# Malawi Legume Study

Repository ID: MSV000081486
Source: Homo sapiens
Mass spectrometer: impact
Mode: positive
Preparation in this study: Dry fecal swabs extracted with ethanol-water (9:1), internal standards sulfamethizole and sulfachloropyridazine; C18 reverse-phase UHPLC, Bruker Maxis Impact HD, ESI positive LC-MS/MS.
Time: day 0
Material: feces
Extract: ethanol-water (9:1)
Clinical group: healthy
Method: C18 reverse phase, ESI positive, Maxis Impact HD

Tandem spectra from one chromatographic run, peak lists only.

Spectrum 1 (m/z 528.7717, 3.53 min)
| mz | RelativeIntensity |
| ----- | ----- |
| 157.0953 | 3 |
| 163.0630 | 4 |
| 195.0794 | 4 |
| 225.0055 | 4 |
| 288.1309 | 4 |
| 295.1031 | 10 |
| 336.0949 | 4 |
| 397.3185 | 4 |
| 411.2222 | 4 |
| 416.3544 | 11 |
| 417.3601 | 4 |
| 457.2342 | 4 |
| 462.7497 | 5 |
| 463.1692 | 4 |
| 469.2149 | 5 |
| 512.3096 | 5 |
| 513.3046 | 4 |
| 517.6931 | 4 |
| 520.7003 | 5 |
| 525.7536 | 6 |
| 526.3008 | 14 |
| 528.7751 | 100 |

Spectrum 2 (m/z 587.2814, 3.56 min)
| mz | RelativeIntensity |
| ----- | ----- |
| 117.0322 | 5 |
| 119.0483 | 4 |
| 156.0755 | 6 |
| 164.0688 | 11 |
| 224.1456 | 8 |
| 281.2295 | 5 |
| 282.1485 | 4 |
| 283.1418 | 6 |
| 305.9716 | 4 |
| 334.1390 | 6 |
| 342.1702 | 4 |
| 343.1638 | 100 |
| 344.1702 | 27 |
| 441.2542 | 7 |
| 447.2513 | 5 |
| 455.4661 | 5 |
| 455.9866 | 5 |
| 464.2323 | 8 |
| 466.2008 | 4 |
| 496.2564 | 7 |
| 508.3084 | 6 |
| 558.0195 | 12 |

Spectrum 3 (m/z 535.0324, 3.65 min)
| mz | RelativeIntensity |
| ----- | ----- |
| 142.0795 | 15 |
| 183.9498 | 11 |
| 188.0677 | 14 |
| 201.9589 | 15 |
| 209.0937 | 11 |
| 211.1483 | 11 |
| 233.0010 | 16 |
| 267.1131 | 10 |
| 278.9810 | 10 |
| 293.9590 | 19 |
| 294.9344 | 13 |
| 302.9925 | 73 |
| 303.9877 | 18 |
| 321.1710 | 12 |
| 331.2796 | 10 |
| 348.9742 | 13 |
| 350.9827 | 15 |
| 398.9637 | 10 |
| 438.1965 | 10 |
| 470.9116 | 11 |
| 483.2484 | 13 |
| 535.0314 | 100 |

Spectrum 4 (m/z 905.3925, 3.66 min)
| mz | RelativeIntensity |
| ----- | ----- |
| 109.1020 | 6 |
| 190.0549 | 9 |
| 236.0256 | 7 |
| 247.0796 | 6 |
| 275.1750 | 7 |
| 290.0426 | 6 |
| 295.1457 | 6 |
| 408.1463 | 7 |
| 441.9451 | 6 |
| 442.2915 | 7 |
| 460.8670 | 7 |
| 489.2071 | 10 |
| 590.1986 | 6 |
| 597.2149 | 14 |
| 639.2285 | 8 |
| 792.2029 | 6 |
| 859.0889 | 7 |
| 873.5294 | 6 |
| 890.3618 | 9 |
| 891.3834 | 6 |
| 903.0440 | 6 |
| 905.3966 | 100 |

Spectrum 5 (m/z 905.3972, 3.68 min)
| mz | RelativeIntensity |
| ----- | ----- |
| 126.0254 | 7 |
| 138.1313 | 7 |
| 175.0459 | 7 |
| 390.1312 | 7 |
| 403.2821 | 7 |
| 441.1333 | 7 |
| 512.8966 | 7 |
| 532.0137 | 8 |
| 538.5310 | 8 |
| 581.1406 | 7 |
| 591.2764 | 9 |
| 605.1895 | 12 |
| 616.2861 | 8 |
| 622.0338 | 9 |
| 636.1937 | 7 |
| 702.6788 | 8 |
| 754.0631 | 7 |
| 823.7369 | 7 |
| 882.3778 | 7 |
| 889.3704 | 8 |
| 902.4312 | 11 |
| 905.3882 | 100 |

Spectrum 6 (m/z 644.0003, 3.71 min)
| mz | RelativeIntensity |
| ----- | ----- |
| 121.0968 | 8 |
| 177.0431 | 6 |
| 181.0452 | 9 |
| 186.9733 | 6 |
| 201.1284 | 8 |
| 287.1936 | 6 |
| 289.8846 | 6 |
| 339.2028 | 6 |
| 347.9736 | 7 |
| 368.1536 | 6 |
| 384.0741 | 6 |
| 477.9910 | 7 |
| 500.2568 | 6 |
| 502.2429 | 7 |
| 520.2410 | 6 |
| 535.9940 | 6 |
| 577.3275 | 8 |
| 596.6694 | 6 |
| 624.3008 | 8 |
| 632.3110 | 8 |
| 637.9840 | 7 |
| 644.0096 | 100 |

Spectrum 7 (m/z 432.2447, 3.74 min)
| mz | RelativeIntensity |
| ----- | ----- |
| 120.0865 | 52 |
| 124.0759 | 65 |
| 141.9961 | 59 |
| 157.0129 | 61 |
| 165.0917 | 59 |
| 178.1230 | 67 |
| 179.1444 | 52 |
| 187.0320 | 57 |
| 197.0861 | 70 |
| 214.1613 | 57 |
| 223.1669 | 52 |
| 234.0420 | 67 |
| 238.1310 | 67 |
| 240.1003 | 100 |
| 249.1161 | 54 |
| 362.0287 | 69 |
| 382.1172 | 56 |
| 383.1156 | 72 |
| 396.2192 | 83 |
| 408.4425 | 70 |
| 414.2284 | 54 |
| 430.7122 | 57 |

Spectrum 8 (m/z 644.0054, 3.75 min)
| mz | RelativeIntensity |
| ----- | ----- |
| 156.0702 | 3 |
| 208.1109 | 4 |
| 266.1599 | 3 |
| 283.1177 | 4 |
| 303.1387 | 4 |
| 379.2965 | 4 |
| 398.2379 | 5 |
| 471.1732 | 4 |
| 498.4395 | 6 |
| 502.5316 | 4 |
| 531.5222 | 4 |
| 533.8029 | 5 |
| 545.0721 | 4 |
| 557.2385 | 6 |
| 595.7336 | 4 |
| 602.0400 | 8 |
| 620.7537 | 4 |
| 622.0159 | 4 |
| 623.5267 | 5 |
| 630.3528 | 4 |
| 641.0052 | 16 |
| 644.0112 | 100 |

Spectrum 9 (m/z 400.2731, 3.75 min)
| mz | RelativeIntensity |
| ----- | ----- |
| 86.0965 | 8 |
| 97.0641 | 9 |
| 113.0610 | 9 |
| 129.9675 | 9 |
| 140.9955 | 9 |
| 149.0698 | 11 |
| 177.0170 | 8 |
| 195.1353 | 8 |
| 225.1071 | 8 |
| 242.0678 | 11 |
| 259.0840 | 9 |
| 293.1359 | 11 |
| 330.2401 | 9 |
| 336.9948 | 11 |
| 341.1671 | 9 |
| 346.9930 | 11 |
| 350.0855 | 15 |
| 365.7080 | 10 |
| 376.9956 | 16 |
| 381.7438 | 10 |
| 384.2284 | 13 |
| 400.2673 | 100 |

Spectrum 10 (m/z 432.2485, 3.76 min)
| mz | RelativeIntensity |
| ----- | ----- |
| 120.0666 | 25 |
| 136.0136 | 9 |
| 177.0546 | 29 |
| 197.0707 | 10 |
| 234.0123 | 10 |
| 240.1022 | 21 |
| 263.1782 | 9 |
| 263.2010 | 13 |
| 287.1096 | 11 |
| 304.1186 | 15 |
| 313.0761 | 12 |
| 315.1232 | 10 |
| 368.2335 | 9 |
| 382.0007 | 10 |
| 388.1239 | 11 |
| 412.0225 | 9 |
| 412.2097 | 16 |
| 414.2236 | 19 |
| 417.3200 | 9 |
| 423.1932 | 10 |
| 430.2227 | 25 |
| 432.2455 | 100 |

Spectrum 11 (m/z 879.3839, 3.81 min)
| mz | RelativeIntensity |
| ----- | ----- |
| 145.0291 | 16 |
| 146.0355 | 7 |
| 152.0052 | 7 |
| 177.0554 | 100 |
| 178.0573 | 18 |
| 197.9139 | 9 |
| 248.1266 | 15 |
| 322.9472 | 8 |
| 323.0926 | 54 |
| 324.0919 | 15 |
| 347.9948 | 7 |
| 411.1897 | 11 |
| 437.1720 | 8 |
| 439.1849 | 59 |
| 494.0504 | 7 |
| 560.2603 | 7 |
| 613.2059 | 14 |
| 615.2322 | 28 |
| 616.2287 | 15 |
| 805.2734 | 7 |
| 877.3813 | 11 |
| 879.3763 | 51 |

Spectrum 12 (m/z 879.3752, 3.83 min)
| mz | RelativeIntensity |
| ----- | ----- |
| 145.0170 | 10 |
| 146.0342 | 8 |
| 149.0647 | 11 |
| 174.0849 | 10 |
| 177.0549 | 100 |
| 178.0536 | 15 |
| 262.1895 | 8 |
| 267.9306 | 11 |
| 291.0670 | 13 |
| 323.0880 | 30 |
| 324.0933 | 9 |
| 411.1979 | 11 |
| 437.1660 | 12 |
| 439.1781 | 20 |
| 440.1821 | 14 |
| 503.5367 | 10 |
| 544.8049 | 8 |
| 615.2305 | 32 |
| 622.0201 | 14 |
| 756.5497 | 8 |
| 842.6154 | 9 |
| 879.3866 | 47 |

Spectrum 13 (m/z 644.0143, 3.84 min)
| mz | RelativeIntensity |
| ----- | ----- |
| 140.0707 | 7 |
| 160.1304 | 8 |
| 243.1512 | 12 |
| 244.0205 | 8 |
| 247.0154 | 8 |
| 259.0594 | 8 |
| 305.1129 | 7 |
| 312.1890 | 7 |
| 331.9546 | 7 |
| 343.1762 | 8 |
| 348.9850 | 6 |
| 362.1830 | 7 |
| 411.1077 | 9 |
| 430.1736 | 6 |
| 519.0045 | 7 |
| 562.7172 | 7 |
| 563.1990 | 7 |
| 602.0162 | 13 |
| 637.3591 | 7 |
| 641.0939 | 7 |
| 642.2611 | 7 |
| 644.0154 | 100 |

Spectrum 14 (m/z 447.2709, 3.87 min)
| mz | RelativeIntensity |
| ----- | ----- |
| 81.0680 | 59 |
| 147.0227 | 54 |
| 149.1443 | 57 |
| 168.9211 | 57 |
| 186.1426 | 51 |
| 212.1045 | 54 |
| 212.1321 | 52 |
| 245.1507 | 52 |
| 253.2104 | 57 |
| 279.2330 | 56 |
| 291.2007 | 100 |
| 308.0634 | 54 |
| 321.1524 | 52 |
| 332.2430 | 59 |
| 370.2172 | 64 |
| 407.7090 | 51 |
| 413.2709 | 51 |
| 423.2379 | 57 |
| 436.2172 | 51 |
| 444.9798 | 54 |
| 445.2497 | 56 |
| 445.2829 | 52 |

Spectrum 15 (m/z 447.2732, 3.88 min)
| mz | RelativeIntensity |
| ----- | ----- |
| 98.9835 | 47 |
| 117.0335 | 33 |
| 149.0253 | 29 |
| 165.0899 | 33 |
| 171.0998 | 29 |
| 189.1168 | 27 |
| 191.0630 | 35 |
| 191.1711 | 40 |
| 193.1592 | 27 |
| 263.9723 | 28 |
| 291.1966 | 100 |
| 293.1366 | 53 |
| 293.2035 | 37 |
| 309.2097 | 33 |
| 355.1690 | 33 |
| 360.2525 | 38 |
| 368.2295 | 29 |
| 400.2582 | 33 |
| 414.1733 | 28 |
| 415.2314 | 40 |
| 423.4850 | 36 |
| 438.2354 | 36 |

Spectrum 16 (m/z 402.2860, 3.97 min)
| mz | RelativeIntensity |
| ----- | ----- |
| 85.0290 | 11 |
| 115.9563 | 17 |
| 121.0846 | 10 |
| 124.0622 | 10 |
| 137.1320 | 14 |
| 155.0188 | 10 |
| 159.9695 | 12 |
| 179.0252 | 11 |
| 195.0288 | 9 |
| 201.0787 | 12 |
| 218.0883 | 10 |
| 249.0675 | 10 |
| 257.1482 | 10 |
| 296.1467 | 10 |
| 313.2065 | 11 |
| 314.9900 | 13 |
| 343.1017 | 10 |
| 346.1507 | 12 |
| 366.1061 | 11 |
| 367.9984 | 11 |
| 381.4222 | 12 |
| 402.2866 | 100 |

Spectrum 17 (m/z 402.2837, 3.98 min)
| mz | RelativeIntensity |
| ----- | ----- |
| 81.0713 | 5 |
| 85.0279 | 8 |
| 107.0835 | 5 |
| 133.9710 | 11 |
| 137.1292 | 11 |
| 138.0979 | 5 |
| 155.1451 | 5 |
| 181.1635 | 5 |
| 212.0907 | 5 |
| 223.1711 | 7 |
| 253.0735 | 5 |
| 291.2320 | 5 |
| 292.9824 | 6 |
| 356.9880 | 5 |
| 363.8336 | 5 |
| 364.4346 | 7 |
| 366.9966 | 12 |
| 371.4472 | 5 |
| 377.0011 | 5 |
| 382.0223 | 12 |
| 400.3182 | 6 |
| 402.2856 | 100 |

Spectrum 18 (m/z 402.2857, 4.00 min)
| mz | RelativeIntensity |
| ----- | ----- |
| 83.0726 | 3 |
| 112.0679 | 3 |
| 115.9571 | 3 |
| 131.9730 | 6 |
| 155.1429 | 6 |
| 163.1469 | 6 |
| 200.1304 | 5 |
| 246.0434 | 3 |
| 247.2058 | 3 |
| 328.3433 | 3 |
| 336.6829 | 3 |
| 361.1760 | 3 |
| 366.9963 | 5 |
| 367.7933 | 3 |
| 370.1865 | 3 |
| 379.0116 | 3 |
| 382.0072 | 7 |
| 382.3120 | 3 |
| 390.1085 | 3 |
| 391.0206 | 5 |
| 400.2711 | 4 |
| 402.2833 | 100 |

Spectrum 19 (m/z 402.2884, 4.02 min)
| mz | RelativeIntensity |
| ----- | ----- |
| 82.0746 | 5 |
| 83.0830 | 6 |
| 95.0833 | 12 |
| 115.9662 | 4 |
| 137.1288 | 7 |
| 155.1388 | 13 |
| 163.1514 | 7 |
| 249.9356 | 4 |
| 254.9295 | 5 |
| 284.1016 | 4 |
| 289.9423 | 6 |
| 290.9284 | 5 |
| 298.9654 | 4 |
| 317.1196 | 4 |
| 346.9993 | 4 |
| 356.9989 | 6 |
| 368.2643 | 5 |
| 371.0064 | 4 |
| 382.0011 | 5 |
| 385.1224 | 5 |
| 400.2579 | 6 |
| 402.2863 | 100 |

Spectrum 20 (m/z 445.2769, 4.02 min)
| mz | RelativeIntensity |
| ----- | ----- |
| 89.0562 | 10 |
| 137.0600 | 9 |
| 139.0730 | 9 |
| 148.0042 | 11 |
| 157.0971 | 12 |
| 165.0873 | 14 |
| 172.0801 | 10 |
| 187.1082 | 11 |
| 237.0592 | 9 |
| 267.1648 | 11 |
| 271.1176 | 15 |
| 291.2006 | 13 |
| 295.2289 | 23 |
| 296.2276 | 9 |
| 312.1540 | 10 |
| 322.9480 | 10 |
| 351.0828 | 11 |
| 404.0500 | 10 |
| 404.4862 | 11 |
| 442.2739 | 10 |
| 443.2607 | 13 |
| 445.2780 | 100 |

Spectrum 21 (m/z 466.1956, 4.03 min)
| mz | RelativeIntensity |
| ----- | ----- |
| 118.0778 | 20 |
| 121.0752 | 26 |
| 156.0733 | 24 |
| 157.0781 | 38 |
| 161.9819 | 28 |
| 231.1666 | 23 |
| 252.1329 | 26 |
| 253.0982 | 21 |
| 253.1288 | 23 |
| 282.0821 | 21 |
| 288.0316 | 23 |
| 304.0997 | 23 |
| 311.2350 | 31 |
| 331.1407 | 28 |
| 347.0690 | 23 |
| 379.3022 | 27 |
| 382.0092 | 29 |
| 413.2327 | 23 |
| 422.2980 | 34 |
| 424.3151 | 28 |
| 464.1851 | 26 |
| 466.1973 | 100 |

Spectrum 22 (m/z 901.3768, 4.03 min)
| mz | RelativeIntensity |
| ----- | ----- |
| 131.0826 | 8 |
| 146.0627 | 9 |
| 213.1536 | 9 |
| 242.0810 | 12 |
| 247.8943 | 9 |
| 304.0772 | 11 |
| 348.1272 | 9 |
| 356.2572 | 8 |
| 427.2082 | 11 |
| 478.0469 | 12 |
| 500.1570 | 9 |
| 501.2049 | 8 |
| 506.6198 | 9 |
| 528.2179 | 9 |
| 545.7970 | 13 |
| 580.2682 | 9 |
| 601.1656 | 10 |
| 661.8497 | 8 |
| 711.2219 | 9 |
| 800.1526 | 10 |
| 897.4492 | 9 |
| 901.3679 | 100 |

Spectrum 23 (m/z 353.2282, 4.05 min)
| mz | RelativeIntensity |
| ----- | ----- |
| 110.9092 | 10 |
| 111.0029 | 8 |
| 114.0651 | 16 |
| 121.0662 | 9 |
| 126.0906 | 8 |
| 148.1185 | 8 |
| 159.1180 | 7 |
| 164.0636 | 9 |
| 171.0226 | 8 |
| 203.1809 | 10 |
| 207.1352 | 9 |
| 223.1194 | 9 |
| 241.2482 | 9 |
| 251.9229 | 10 |
| 281.2522 | 7 |
| 296.9489 | 8 |
| 320.1652 | 10 |
| 320.9992 | 9 |
| 330.1467 | 8 |
| 330.6515 | 9 |
| 343.1671 | 21 |
| 353.2312 | 100 |

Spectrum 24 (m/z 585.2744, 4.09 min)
| mz | RelativeIntensity |
| ----- | ----- |
| 164.0722 | 9 |
| 211.1238 | 6 |
| 225.1397 | 7 |
| 233.0656 | 5 |
| 256.1228 | 5 |
| 264.1304 | 5 |
| 297.1219 | 5 |
| 331.1615 | 5 |
| 343.1655 | 100 |
| 344.1737 | 22 |
| 346.1894 | 9 |
| 355.2820 | 5 |
| 390.1683 | 5 |
| 391.1779 | 7 |
| 419.2224 | 6 |
| 421.2345 | 11 |
| 462.2049 | 10 |
| 464.2139 | 14 |
| 465.2254 | 22 |
| 466.2270 | 7 |
| 550.2587 | 5 |
| 585.2715 | 8 |

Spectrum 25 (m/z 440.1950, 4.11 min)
| mz | RelativeIntensity |
| ----- | ----- |
| 126.0210 | 7 |
| 129.0649 | 7 |
| 145.0263 | 18 |
| 151.1489 | 6 |
| 177.0535 | 100 |
| 178.0556 | 15 |
| 208.1220 | 6 |
| 210.9270 | 6 |
| 265.0746 | 11 |
| 278.0514 | 6 |
| 279.1030 | 5 |
| 282.0858 | 5 |
| 297.1223 | 6 |
| 307.0990 | 9 |
| 322.1185 | 10 |
| 325.1069 | 13 |
| 339.0968 | 10 |
| 351.0857 | 10 |
| 382.0111 | 7 |
| 397.2397 | 7 |
| 413.2051 | 11 |
| 432.1709 | 6 |

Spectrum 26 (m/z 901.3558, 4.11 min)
| mz | RelativeIntensity |
| ----- | ----- |
| 342.3547 | 7 |
| 374.2025 | 5 |
| 399.0255 | 5 |
| 444.1596 | 6 |
| 460.2076 | 5 |
| 464.2255 | 6 |
| 487.5011 | 5 |
| 559.5070 | 6 |
| 566.8939 | 5 |
| 589.2462 | 5 |
| 609.3063 | 5 |
| 615.1879 | 6 |
| 655.6506 | 6 |
| 680.3681 | 8 |
| 682.1663 | 5 |
| 719.7285 | 5 |
| 734.3894 | 6 |
| 824.9075 | 6 |
| 832.3149 | 5 |
| 835.0496 | 6 |
| 898.7731 | 6 |
| 901.3604 | 100 |

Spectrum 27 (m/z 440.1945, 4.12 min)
| mz | RelativeIntensity |
| ----- | ----- |
| 115.0816 | 6 |
| 145.0291 | 32 |
| 176.9985 | 7 |
| 177.0534 | 100 |
| 178.0579 | 9 |
| 193.0667 | 7 |
| 201.0522 | 8 |
| 223.0641 | 6 |
| 224.0874 | 7 |
| 265.1689 | 6 |
| 284.0403 | 7 |
| 285.0745 | 6 |
| 291.1345 | 6 |
| 292.1392 | 6 |
| 307.0980 | 10 |
| 311.1467 | 6 |
| 323.0794 | 10 |
| 325.1028 | 11 |
| 334.0652 | 5 |
| 339.1577 | 7 |
| 353.0309 | 5 |
| 422.0688 | 7 |

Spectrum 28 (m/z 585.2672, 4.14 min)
| mz | RelativeIntensity |
| ----- | ----- |
| 120.0762 | 7 |
| 180.1004 | 14 |
| 192.0765 | 9 |
| 211.1248 | 8 |
| 265.1308 | 7 |
| 283.1496 | 7 |
| 333.1870 | 16 |
| 343.1664 | 100 |
| 344.1715 | 19 |
| 346.1924 | 22 |
| 388.1675 | 8 |
| 404.1912 | 21 |
| 405.2127 | 8 |
| 406.2113 | 7 |
| 421.2370 | 14 |
| 462.1955 | 41 |
| 463.1961 | 14 |
| 463.2171 | 16 |
| 464.2165 | 43 |
| 465.2234 | 22 |
| 491.3364 | 10 |
| 585.2734 | 25 |

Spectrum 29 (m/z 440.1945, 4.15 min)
| mz | RelativeIntensity |
| ----- | ----- |
| 117.0311 | 6 |
| 145.0273 | 20 |
| 149.0627 | 8 |
| 157.9037 | 5 |
| 169.0959 | 5 |
| 177.0531 | 100 |
| 178.0599 | 17 |
| 216.1138 | 4 |
| 223.1599 | 4 |
| 239.1952 | 4 |
| 308.0415 | 4 |
| 309.0740 | 6 |
| 313.0927 | 4 |
| 325.0970 | 4 |
| 348.2836 | 5 |
| 351.0873 | 4 |
| 352.1456 | 5 |
| 383.2953 | 5 |
| 390.2622 | 4 |
| 404.2428 | 5 |
| 437.3171 | 6 |
| 438.2889 | 8 |

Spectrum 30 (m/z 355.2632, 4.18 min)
| mz | RelativeIntensity |
| ----- | ----- |
| 96.0931 | 9 |
| 105.0533 | 11 |
| 109.1031 | 8 |
| 131.0835 | 22 |
| 145.1072 | 13 |
| 147.1152 | 18 |
| 149.1347 | 8 |
| 159.1167 | 27 |
| 195.1386 | 11 |
| 197.1386 | 10 |
| 213.1640 | 9 |
| 221.1587 | 8 |
| 222.1545 | 7 |
| 254.1341 | 8 |
| 268.9594 | 7 |
| 274.0981 | 8 |
| 279.1084 | 7 |
| 301.1203 | 8 |
| 308.0252 | 7 |
| 329.2198 | 7 |
| 338.2313 | 9 |
| 355.2665 | 100 |

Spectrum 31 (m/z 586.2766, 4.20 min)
| mz | RelativeIntensity |
| ----- | ----- |
| 164.0709 | 10 |
| 264.1301 | 7 |
| 302.1666 | 6 |
| 316.1412 | 13 |
| 331.1636 | 10 |
| 343.1642 | 100 |
| 344.1745 | 39 |
| 346.1888 | 11 |
| 347.1992 | 7 |
| 355.2634 | 7 |
| 360.1994 | 13 |
| 388.1686 | 11 |
| 390.1841 | 17 |
| 404.2002 | 9 |
| 419.2178 | 10 |
| 450.2007 | 8 |
| 462.2059 | 41 |
| 463.2060 | 20 |
| 464.2152 | 31 |
| 465.1858 | 6 |
| 465.2217 | 15 |
| 488.2899 | 7 |

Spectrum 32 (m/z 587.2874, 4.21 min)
| mz | RelativeIntensity |
| ----- | ----- |
| 211.1214 | 10 |
| 330.1600 | 13 |
| 331.1700 | 15 |
| 332.1653 | 5 |
| 343.1642 | 100 |
| 344.1729 | 25 |
| 345.1753 | 6 |
| 346.1929 | 9 |
| 360.2052 | 6 |
| 390.1875 | 7 |
| 403.1861 | 10 |
| 404.1917 | 11 |
| 419.2201 | 7 |
| 420.2163 | 5 |
| 462.1252 | 5 |
| 462.2044 | 22 |
| 463.2117 | 25 |
| 464.2134 | 21 |
| 465.2220 | 10 |
| 530.3157 | 5 |
| 585.2768 | 28 |
| 587.2798 | 64 |

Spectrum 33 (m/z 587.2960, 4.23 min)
| mz | RelativeIntensity |
| ----- | ----- |
| 255.1216 | 8 |
| 271.1528 | 6 |
| 293.2257 | 6 |
| 301.1384 | 6 |
| 330.1625 | 5 |
| 343.1659 | 100 |
| 344.1691 | 30 |
| 345.1852 | 8 |
| 348.1983 | 6 |
| 360.2043 | 9 |
| 391.1787 | 8 |
| 404.1944 | 17 |
| 405.1998 | 8 |
| 432.1603 | 5 |
| 447.2249 | 6 |
| 462.1588 | 7 |
| 462.2010 | 12 |
| 463.2105 | 29 |
| 464.2186 | 21 |
| 466.2395 | 7 |
| 585.2684 | 21 |
| 587.2883 | 48 |

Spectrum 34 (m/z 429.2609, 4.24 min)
| mz | RelativeIntensity |
| ----- | ----- |
| 86.0967 | 9 |
| 125.1054 | 14 |
| 157.0190 | 7 |
| 169.0992 | 8 |
| 172.1152 | 9 |
| 181.0466 | 9 |
| 182.1169 | 7 |
| 185.1033 | 7 |
| 189.0341 | 7 |
| 203.0579 | 7 |
| 208.0659 | 10 |
| 233.0311 | 7 |
| 235.0523 | 7 |
| 245.9152 | 7 |
| 262.0463 | 10 |
| 276.2073 | 7 |
| 291.1921 | 8 |
| 341.1359 | 7 |
| 393.7451 | 9 |
| 397.9682 | 10 |
| 418.2071 | 8 |
| 429.2602 | 100 |

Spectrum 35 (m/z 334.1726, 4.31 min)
| mz | RelativeIntensity |
| ----- | ----- |
| 105.0280 | 15 |
| 109.1021 | 27 |
| 116.9806 | 36 |
| 125.0790 | 20 |
| 134.0243 | 12 |
| 134.9934 | 16 |
| 136.9993 | 16 |
| 149.0616 | 100 |
| 150.0559 | 18 |
| 186.0791 | 15 |
| 187.0751 | 12 |
| 214.0514 | 22 |
| 228.1521 | 20 |
| 237.1570 | 18 |
| 253.1630 | 12 |
| 260.1299 | 13 |
| 270.1082 | 18 |
| 271.1162 | 16 |
| 279.2265 | 19 |
| 294.2219 | 31 |
| 298.1694 | 15 |
| 332.1683 | 15 |

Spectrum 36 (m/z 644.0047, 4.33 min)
| mz | RelativeIntensity |
| ----- | ----- |
| 115.0857 | 7 |
| 120.0482 | 8 |
| 151.1483 | 9 |
| 159.0340 | 14 |
| 161.1291 | 10 |
| 165.9450 | 10 |
| 179.0330 | 9 |
| 268.9095 | 7 |
| 296.2402 | 7 |
| 355.1127 | 8 |
| 381.3144 | 16 |
| 382.3166 | 11 |
| 399.3203 | 11 |
| 407.0287 | 17 |
| 473.2930 | 8 |
| 582.0272 | 8 |
| 602.0211 | 12 |
| 611.3657 | 11 |
| 622.0931 | 8 |
| 623.0187 | 10 |
| 639.3080 | 8 |
| 644.0142 | 100 |

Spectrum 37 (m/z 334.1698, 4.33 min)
| mz | RelativeIntensity |
| ----- | ----- |
| 85.0376 | 15 |
| 105.0355 | 15 |
| 119.0827 | 16 |
| 121.0909 | 18 |
| 147.0730 | 16 |
| 149.0592 | 100 |
| 154.1290 | 13 |
| 179.1040 | 16 |
| 183.0312 | 13 |
| 207.0196 | 14 |
| 209.0038 | 14 |
| 215.0388 | 15 |
| 219.9189 | 17 |
| 228.1375 | 17 |
| 237.1637 | 28 |
| 238.0815 | 14 |
| 246.1603 | 32 |
| 274.1544 | 23 |
| 274.7921 | 24 |
| 298.1390 | 26 |
| 307.1717 | 17 |
| 325.1665 | 28 |

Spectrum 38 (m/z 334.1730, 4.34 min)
| mz | RelativeIntensity |
| ----- | ----- |
| 121.1010 | 34 |
| 125.0803 | 18 |
| 127.1111 | 21 |
| 143.0239 | 17 |
| 149.0589 | 100 |
| 150.0613 | 27 |
| 151.0634 | 16 |
| 186.1370 | 21 |
| 217.0550 | 16 |
| 227.1364 | 24 |
| 232.9801 | 22 |
| 237.1532 | 38 |
| 246.1284 | 21 |
| 246.1590 | 16 |
| 273.1200 | 20 |
| 284.0832 | 17 |
| 288.1431 | 16 |
| 296.1829 | 17 |
| 297.1423 | 16 |
| 301.1640 | 18 |
| 322.1166 | 19 |
| 331.2060 | 26 |

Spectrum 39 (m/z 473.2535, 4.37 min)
| mz | RelativeIntensity |
| ----- | ----- |
| 110.0744 | 11 |
| 133.0948 | 9 |
| 170.0981 | 10 |
| 175.1107 | 13 |
| 175.1461 | 9 |
| 176.1505 | 8 |
| 179.0938 | 8 |
| 217.0855 | 13 |
| 219.0239 | 8 |
| 249.0926 | 8 |
| 275.1981 | 9 |
| 279.2180 | 8 |
| 322.0413 | 9 |
| 323.1219 | 9 |
| 333.0221 | 9 |
| 340.1931 | 11 |
| 342.1619 | 9 |
| 357.2799 | 100 |
| 358.2868 | 20 |
| 375.2845 | 21 |
| 412.9065 | 9 |
| 451.4394 | 8 |

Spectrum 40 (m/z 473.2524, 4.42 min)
| mz | RelativeIntensity |
| ----- | ----- |
| 135.1143 | 13 |
| 144.0022 | 9 |
| 147.1152 | 11 |
| 149.1289 | 8 |
| 163.0773 | 9 |
| 164.1152 | 9 |
| 166.0881 | 10 |
| 173.1386 | 8 |
| 175.1456 | 11 |
| 183.9556 | 12 |
| 248.1138 | 10 |
| 249.2002 | 9 |
| 301.1523 | 8 |
| 357.2122 | 11 |
| 357.2811 | 100 |
| 358.2840 | 20 |
| 375.2880 | 25 |
| 393.8478 | 8 |
| 412.0255 | 9 |
| 413.2516 | 8 |
| 449.6624 | 10 |
| 470.1948 | 11 |

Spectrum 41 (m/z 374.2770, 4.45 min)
| mz | RelativeIntensity |
| ----- | ----- |
| 81.0684 | 7 |
| 95.0848 | 17 |
| 135.1186 | 9 |
| 145.0997 | 8 |
| 147.1163 | 16 |
| 157.0954 | 7 |
| 159.1184 | 12 |
| 160.1186 | 9 |
| 173.1325 | 11 |
| 175.1095 | 9 |
| 181.1229 | 11 |
| 187.1495 | 7 |
| 207.1384 | 13 |
| 213.1629 | 11 |
| 227.1382 | 9 |
| 337.2633 | 8 |
| 349.0074 | 7 |
| 355.2632 | 100 |
| 356.2641 | 18 |
| 357.2792 | 12 |
| 372.2461 | 16 |
| 374.2807 | 28 |

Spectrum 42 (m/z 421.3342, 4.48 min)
| mz | RelativeIntensity |
| ----- | ----- |
| 81.0693 | 18 |
| 109.1034 | 23 |
| 147.1160 | 13 |
| 149.1304 | 21 |
| 213.1658 | 11 |
| 227.1813 | 32 |
| 237.1307 | 18 |
| 241.2092 | 14 |
| 254.2038 | 13 |
| 255.2070 | 15 |
| 298.1608 | 11 |
| 323.2780 | 12 |
| 331.2171 | 11 |
| 349.2852 | 12 |
| 367.3085 | 18 |
| 368.3025 | 18 |
| 372.9322 | 14 |
| 385.3080 | 100 |
| 386.3162 | 68 |
| 403.2828 | 20 |
| 403.3206 | 54 |
| 404.3321 | 23 |

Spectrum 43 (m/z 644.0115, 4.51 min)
| mz | RelativeIntensity |
| ----- | ----- |
| 125.0946 | 8 |
| 142.9375 | 7 |
| 147.0461 | 10 |
| 149.0286 | 9 |
| 158.0732 | 7 |
| 174.8725 | 10 |
| 244.0014 | 7 |
| 246.1909 | 7 |
| 247.1320 | 7 |
| 301.1563 | 8 |
| 320.1482 | 7 |
| 324.1197 | 8 |
| 329.1477 | 7 |
| 367.1486 | 10 |
| 453.1367 | 8 |
| 456.0059 | 7 |
| 503.8904 | 8 |
| 607.3486 | 9 |
| 627.0643 | 7 |
| 641.3269 | 10 |
| 641.5444 | 15 |
| 644.0090 | 100 |

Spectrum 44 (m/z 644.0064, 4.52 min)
| mz | RelativeIntensity |
| ----- | ----- |
| 166.1078 | 8 |
| 166.9280 | 7 |
| 203.1058 | 8 |
| 207.0005 | 8 |
| 220.1019 | 8 |
| 285.8471 | 11 |
| 299.1431 | 9 |
| 301.1606 | 9 |
| 313.0360 | 7 |
| 411.2183 | 9 |
| 439.2751 | 8 |
| 466.1967 | 8 |
| 467.3025 | 8 |
| 523.2158 | 10 |
| 539.0068 | 8 |
| 539.1844 | 8 |
| 540.3040 | 9 |
| 569.2284 | 9 |
| 640.9423 | 12 |
| 641.6080 | 8 |
| 642.3088 | 8 |
| 644.0108 | 100 |

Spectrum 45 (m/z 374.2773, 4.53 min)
| mz | RelativeIntensity |
| ----- | ----- |
| 119.0854 | 5 |
| 133.1009 | 3 |
| 145.1012 | 8 |
| 147.1172 | 4 |
| 159.1161 | 7 |
| 173.1327 | 4 |
| 185.1324 | 5 |
| 199.1467 | 5 |
| 211.1475 | 4 |
| 213.1637 | 7 |
| 227.1796 | 4 |
| 239.1797 | 12 |
| 245.1528 | 8 |
| 254.2019 | 8 |
| 273.1829 | 3 |
| 319.2458 | 4 |
| 337.2521 | 4 |
| 355.2639 | 100 |
| 356.2660 | 29 |
| 357.2661 | 5 |
| 374.2766 | 10 |

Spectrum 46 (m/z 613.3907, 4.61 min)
| mz | RelativeIntensity |
| ----- | ----- |
| 119.0888 | 8 |
| 127.1112 | 9 |
| 141.0198 | 13 |
| 145.0964 | 9 |
| 189.1595 | 7 |
| 201.1642 | 15 |
| 202.0858 | 11 |
| 255.2210 | 7 |
| 311.1404 | 18 |
| 323.1328 | 7 |
| 365.3202 | 27 |
| 366.3369 | 12 |
| 383.3318 | 100 |
| 384.3289 | 33 |
| 401.3394 | 33 |
| 402.3496 | 6 |
| 411.2216 | 6 |
| 419.3756 | 10 |
| 541.3541 | 8 |
| 559.3657 | 7 |
| 577.3897 | 10 |
| 611.2867 | 27 |

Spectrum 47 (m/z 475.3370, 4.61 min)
| mz | RelativeIntensity |
| ----- | ----- |
| 131.0824 | 6 |
| 166.0816 | 7 |
| 205.1247 | 8 |
| 217.1610 | 6 |
| 273.9394 | 6 |
| 275.1658 | 11 |
| 288.1124 | 9 |
| 307.2247 | 6 |
| 318.1259 | 7 |
| 326.0878 | 9 |
| 327.2116 | 8 |
| 330.0668 | 8 |
| 340.8531 | 8 |
| 356.0631 | 12 |
| 377.2480 | 7 |
| 383.1551 | 8 |
| 395.2625 | 7 |
| 431.2775 | 8 |
| 435.0649 | 7 |
| 447.1263 | 8 |
| 469.0088 | 10 |
| 475.3437 | 100 |

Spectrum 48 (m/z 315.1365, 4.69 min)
| mz | RelativeIntensity |
| ----- | ----- |
| 97.1035 | 10 |
| 102.0892 | 9 |
| 105.0298 | 9 |
| 147.1085 | 9 |
| 149.0605 | 100 |
| 150.0628 | 14 |
| 157.0250 | 14 |
| 160.0486 | 15 |
| 166.0844 | 16 |
| 180.1011 | 56 |
| 215.1500 | 10 |
| 222.0220 | 9 |
| 236.9815 | 9 |
| 237.1508 | 13 |
| 240.0568 | 9 |
| 249.2238 | 14 |
| 255.1609 | 9 |
| 277.2177 | 10 |
| 279.2332 | 9 |
| 295.2272 | 16 |
| 301.1575 | 24 |
| 313.1277 | 10 |

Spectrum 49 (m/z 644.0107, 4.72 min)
| mz | RelativeIntensity |
| ----- | ----- |
| 95.0840 | 9 |
| 155.1040 | 10 |
| 161.9555 | 9 |
| 177.1076 | 9 |
| 178.0574 | 10 |
| 215.0203 | 11 |
| 240.1187 | 12 |
| 249.8887 | 9 |
| 281.1313 | 9 |
| 282.0639 | 9 |
| 296.2578 | 9 |
| 357.2825 | 14 |
| 428.1548 | 10 |
| 458.7318 | 9 |
| 580.2568 | 9 |
| 583.3185 | 10 |
| 602.0295 | 11 |
| 622.0298 | 11 |
| 624.4167 | 9 |
| 640.8357 | 9 |
| 642.3550 | 11 |
| 644.0145 | 100 |

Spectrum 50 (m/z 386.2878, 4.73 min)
| mz | RelativeIntensity |
| ----- | ----- |
| 83.0848 | 8 |
| 99.0795 | 9 |
| 107.0818 | 9 |
| 120.0884 | 9 |
| 121.1034 | 14 |
| 131.0733 | 7 |
| 135.1141 | 7 |
| 144.1016 | 10 |
| 147.1137 | 6 |
| 163.1508 | 14 |
| 175.1452 | 7 |
| 183.1199 | 7 |
| 185.1727 | 7 |
| 201.1258 | 6 |
| 245.1316 | 6 |
| 258.9014 | 8 |
| 288.1617 | 12 |
| 318.2177 | 7 |
| 334.9184 | 8 |
| 349.2307 | 8 |
| 384.2689 | 9 |
| 386.2928 | 100 |

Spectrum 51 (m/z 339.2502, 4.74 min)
| mz | RelativeIntensity |
| ----- | ----- |
| 117.0678 | 4 |
| 125.0359 | 4 |
| 130.0487 | 4 |
| 145.1009 | 4 |
| 157.1035 | 4 |
| 161.0113 | 3 |
| 162.0550 | 3 |
| 190.0016 | 5 |
| 240.1281 | 4 |
| 241.1102 | 5 |
| 274.1256 | 5 |
| 278.1829 | 5 |
| 280.0148 | 6 |
| 300.7130 | 4 |
| 301.0731 | 4 |
| 307.0869 | 5 |
| 322.2824 | 5 |
| 332.1686 | 3 |
| 336.9650 | 6 |
| 337.1051 | 100 |
| 337.2852 | 4 |
| 339.2479 | 59 |

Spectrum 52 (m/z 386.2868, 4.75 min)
| mz | RelativeIntensity |
| ----- | ----- |
| 95.0849 | 14 |
| 100.1110 | 9 |
| 102.0210 | 10 |
| 103.0376 | 8 |
| 109.1087 | 13 |
| 111.0286 | 11 |
| 123.0854 | 7 |
| 159.1162 | 8 |
| 179.1855 | 7 |
| 181.1552 | 8 |
| 182.0164 | 8 |
| 193.1267 | 8 |
| 241.1850 | 8 |
| 250.9395 | 7 |
| 302.1302 | 9 |
| 314.1309 | 9 |
| 320.9426 | 7 |
| 353.2543 | 8 |
| 382.9996 | 7 |
| 383.0970 | 9 |
| 383.7192 | 8 |
| 386.2906 | 100 |

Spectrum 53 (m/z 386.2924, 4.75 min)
| mz | RelativeIntensity |
| ----- | ----- |
| 95.0847 | 11 |
| 97.1007 | 8 |
| 109.1115 | 5 |
| 124.0708 | 6 |
| 140.0675 | 9 |
| 165.1652 | 11 |
| 217.1088 | 5 |
| 230.2102 | 7 |
| 246.9116 | 7 |
| 247.0465 | 6 |
| 265.0892 | 8 |
| 327.2266 | 12 |
| 332.0239 | 8 |
| 337.6973 | 6 |
| 342.1246 | 5 |
| 346.9904 | 5 |
| 353.2472 | 6 |
| 367.2917 | 6 |
| 383.3517 | 7 |
| 383.8867 | 6 |
| 384.2671 | 10 |
| 386.2924 | 100 |

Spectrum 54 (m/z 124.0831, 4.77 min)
| mz | RelativeIntensity |
| ----- | ----- |
| 83.0604 | 8 |
| 102.9745 | 4 |
| 107.0569 | 7 |
| 124.0864 | 100 |

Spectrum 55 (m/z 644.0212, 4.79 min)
| mz | RelativeIntensity |
| ----- | ----- |
| 117.0911 | 8 |
| 233.0897 | 9 |
| 236.9676 | 8 |
| 236.9975 | 7 |
| 237.0301 | 7 |
| 272.9317 | 9 |
| 287.0505 | 7 |
| 297.1272 | 9 |
| 300.0025 | 10 |
| 301.1527 | 8 |
| 311.0272 | 7 |
| 330.2307 | 7 |
| 360.1695 | 10 |
| 417.1650 | 8 |
| 446.1738 | 8 |
| 507.3044 | 11 |
| 515.9730 | 8 |
| 522.2213 | 9 |
| 603.1837 | 11 |
| 641.9812 | 10 |
| 642.1159 | 10 |
| 644.0128 | 100 |

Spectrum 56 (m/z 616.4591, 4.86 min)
| mz | RelativeIntensity |
| ----- | ----- |
| 241.9466 | 27 |
| 243.9406 | 51 |
| 245.9383 | 100 |
| 246.9215 | 42 |
| 247.9333 | 45 |
| 267.9391 | 48 |
| 285.9518 | 26 |
| 287.9463 | 60 |
| 289.9437 | 42 |
| 309.9506 | 28 |
| 331.9562 | 66 |
| 351.9605 | 41 |
| 373.9637 | 35 |
| 383.3341 | 78 |
| 384.3333 | 30 |
| 393.9716 | 72 |
| 413.9764 | 41 |
| 415.9706 | 28 |
| 455.9843 | 39 |
| 475.9987 | 46 |
| 540.0037 | 91 |
| 558.0168 | 45 |

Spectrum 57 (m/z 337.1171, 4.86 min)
| mz | RelativeIntensity |
| ----- | ----- |
| 87.0300 | 57 |
| 90.0527 | 38 |
| 139.0110 | 40 |
| 144.0171 | 45 |
| 180.0867 | 47 |
| 228.9154 | 49 |
| 234.9312 | 38 |
| 243.8943 | 100 |
| 251.0049 | 51 |
| 270.1355 | 38 |
| 280.1218 | 53 |
| 282.2196 | 38 |
| 289.1761 | 40 |
| 292.9879 | 45 |
| 295.1854 | 60 |
| 296.1571 | 47 |
| 303.1936 | 68 |
| 311.7240 | 62 |
| 314.0249 | 40 |
| 322.1366 | 40 |
| 326.1656 | 55 |
| 328.7401 | 40 |

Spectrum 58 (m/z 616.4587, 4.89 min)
| mz | RelativeIntensity |
| ----- | ----- |
| 212.9154 | 34 |
| 227.9282 | 37 |
| 243.9425 | 48 |
| 245.9374 | 90 |
| 246.9218 | 45 |
| 247.9303 | 53 |
| 267.9419 | 33 |
| 274.9327 | 28 |
| 287.9467 | 61 |
| 289.9427 | 43 |
| 290.9265 | 46 |
| 291.9432 | 28 |
| 329.9554 | 30 |
| 331.9525 | 88 |
| 351.9557 | 39 |
| 393.9657 | 44 |
| 413.9725 | 31 |
| 455.9921 | 36 |
| 475.9929 | 46 |
| 477.9942 | 36 |
| 540.0100 | 100 |
| 558.0165 | 41 |

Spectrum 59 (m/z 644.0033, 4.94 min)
| mz | RelativeIntensity |
| ----- | ----- |
| 125.0453 | 8 |
| 151.1063 | 7 |
| 180.0913 | 10 |
| 266.1736 | 6 |
| 285.1339 | 7 |
| 288.1300 | 8 |
| 336.0074 | 6 |
| 378.2578 | 6 |
| 413.3351 | 6 |
| 424.0796 | 9 |
| 456.2354 | 10 |
| 540.2313 | 6 |
| 590.3197 | 6 |
| 592.3911 | 8 |
| 596.0563 | 8 |
| 611.3694 | 7 |
| 623.0187 | 7 |
| 625.8558 | 8 |
| 640.9987 | 16 |
| 641.5155 | 11 |
| 641.8824 | 10 |
| 644.0117 | 100 |

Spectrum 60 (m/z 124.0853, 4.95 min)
| mz | RelativeIntensity |
| ----- | ----- |
| 84.9567 | 6 |
| 124.0866 | 100 |
